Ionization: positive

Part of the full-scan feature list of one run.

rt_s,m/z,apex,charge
442,311.255,3.1e3,-
443,516.390,3.7e3,-
443,142.981,7.6e3,-
443,125.086,7.3e3,-
443,133.064,3.9e3,-
444,229.142,4.5e3,-
444,273.914,2.6e3,-
444,735.416,1.4e4,1
444,751.395,2.6e3,-
445,399.769,3.6e3,-
445,492.345,3.5e3,-
445,142.979,7.9e3,-
445,478.327,3.3e3,-
446,369.187,3.4e3,-
446,258.130,3.1e3,-
446,570.461,2.7e3,1
447,308.189,3.9e3,-
447,460.270,2.5e3,-
447,546.485,8.1e3,1
447,311.241,4.2e3,1
447,563.348,3.6e3,-
447,526.426,2.9e3,-
448,385.167,1.0e4,1
448,373.212,6.5e3,-
448,354.280,3.4e3,-
448,526.435,2.9e3,-
448,427.307,5.6e3,-
448,744.589,4.4e3,-
448,351.217,3.2e3,-
448,435.180,2.9e3,-
448,482.400,2.6e3,-
449,166.104,3.3e3,-
449,516.384,3.5e3,-
449,258.130,2.8e3,-
450,343.286,8.2e3,-
450,472.363,5.3e3,-
450,378.299,5.1e3,1
450,679.417,4.4e3,1
450,406.267,4.3e3,-
450,560.413,2.9e3,-
450,125.085,7.9e3,-
450,257.269,2.6e3,-
450,280.097,7.3e3,-
450,310.311,6.3e3,-
450,255.946,6.3e3,-
450,507.502,2.5e3,-
451,627.534,9.3e3,-
451,709.494,4.0e3,1
451,835.662,3.2e3,-
451,384.306,2.9e3,-
451,258.133,2.8e3,-
451,603.534,7.9e3,-
451,744.581,4.9e3,-
451,229.139,4.2e3,-
451,111.091,2.6e3,-
452,334.205,5.8e3,1
452,318.229,4.0e3,1
452,343.788,3.9e3,-
452,359.242,3.1e3,-
452,255.232,3.0e3,-
452,236.073,2.6e3,-
452,352.178,1.2e4,1
452,311.151,1.2e4,1
452,219.210,7.8e3,1
452,238.222,4.0e3,-
452,293.183,4.0e3,-
452,336.236,2.5e3,-
453,796.544,1.3e4,1
453,755.493,4.8e3,-
453,354.286,4.1e3,-
454,455.180,1.5e4,1
454,721.187,1.3e4,-
454,742.776,1.1e4,-
454,377.186,1.0e4,2
454,714.738,9.8e3,-
454,159.076,8.5e3,-
454,753.358,7.0e3,-
454,804.398,6.4e3,1
454,325.138,5.5e3,-
454,473.416,5.4e3,-
454,378.183,4.6e3,2
454,360.208,4.4e3,2
454,703.448,4.4e3,-
454,529.257,4.0e3,1
454,755.363,3.2e3,1
455,583.324,3.2e3,-
455,717.681,1.3e4,-
455,327.215,1.1e4,1
455,288.239,7.5e3,-
455,354.336,5.5e3,1
455,713.445,4.6e3,-
455,712.450,4.5e3,-
455,506.493,2.9e3,-
455,269.227,1.5e4,-
455,705.582,1.1e4,-
455,221.154,8.2e3,1
455,288.242,7.8e3,-
455,235.169,4.9e3,-
455,754.530,4.1e3,-
455,687.388,4.0e3,1
455,766.568,4.0e3,-
455,606.555,3.1e3,-
455,429.157,2.8e3,-
455,207.136,2.7e3,-
456,411.181,8.5e3,1
456,365.157,3.2e3,-
456,510.447,3.1e3,-
456,220.026,2.5e3,-
456,623.315,3.5e3,-
456,341.304,3.4e3,-
456,629.547,2.9e3,-
456,510.453,2.6e3,-
457,283.282,4.8e3,-
457,425.286,1.0e4,-
457,313.273,6.9e3,1
457,633.520,3.6e3,1
458,142.987,4.1e3,-
458,217.104,6.9e3,-
458,384.313,3.0e3,-
459,516.391,4.0e3,-
459,111.091,2.9e3,-
459,217.107,6.4e3,-
459,628.537,3.8e3,-
459,560.417,3.1e3,-
459,229.139,4.5e3,-
459,284.910,3.4e3,-
459,369.210,3.3e3,-
459,515.358,3.3e3,-
459,392.289,2.9e3,-
459,174.128,2.7e3,-
460,258.130,2.6e3,-
460,354.335,1.1e4,1
460,383.278,4.5e3,-
460,375.225,2.7e3,-
460,336.325,6.9e3,1
460,182.962,4.6e3,-
461,605.551,8.1e3,-
461,312.200,5.0e3,-
461,625.519,2.6e3,-
461,909.544,2.5e3,-
461,325.212,1.1e4,1
461,281.247,1.1e4,-
461,387.182,7.7e3,1
461,344.241,5.6e3,1
461,790.554,4.3e3,-
461,850.546,4.3e3,-
461,335.163,4.2e3,-
461,639.390,4.1e3,1
461,303.217,2.7e3,-
461,259.242,2.5e3,-
462,754.533,1.0e4,1
462,577.519,5.3e3,1
462,360.221,4.8e3,-
462,850.558,4.4e3,1
462,341.162,3.7e3,-
462,792.583,3.4e3,-
462,393.198,3.4e3,-
462,816.584,3.4e3,-
462,707.377,3.0e3,-
462,728.564,2.9e3,-
462,700.488,2.8e3,1
462,876.575,2.6e3,1
462,546.487,7.7e3,1
462,604.536,3.2e3,-
463,229.142,4.9e3,-
463,601.519,2.6e3,-
463,339.290,1.4e4,-
463,357.299,6.2e3,1
463,265.253,6.0e3,1
463,734.563,3.1e3,-
464,308.294,1.1e4,1
464,770.610,3.3e3,-
464,716.555,2.5e3,-
464,744.590,7.6e3,-
464,415.234,3.7e3,-
464,353.264,3.0e3,-
464,167.990,2.7e3,-
464,485.360,3.3e3,1
465,746.597,5.9e3,-
465,362.244,2.8e3,-
466,672.525,3.1e3,1
466,229.142,5.2e3,-
467,258.133,3.1e3,-
467,709.494,4.3e3,-
468,210.127,5.5e3,-
468,790.561,3.6e3,-
468,746.603,5.3e3,-
468,559.132,3.4e3,1
468,220.026,3.0e3,-
468,552.407,3.0e3,-
468,584.474,4.6e3,1
469,437.195,4.9e3,-
469,220.023,3.3e3,-
469,362.236,3.6e3,-
469,247.241,6.0e3,-
470,441.251,9.8e3,1
470,540.448,5.3e3,1
470,414.270,2.8e3,-
470,678.506,3.4e3,-
470,69.994,3.1e3,-
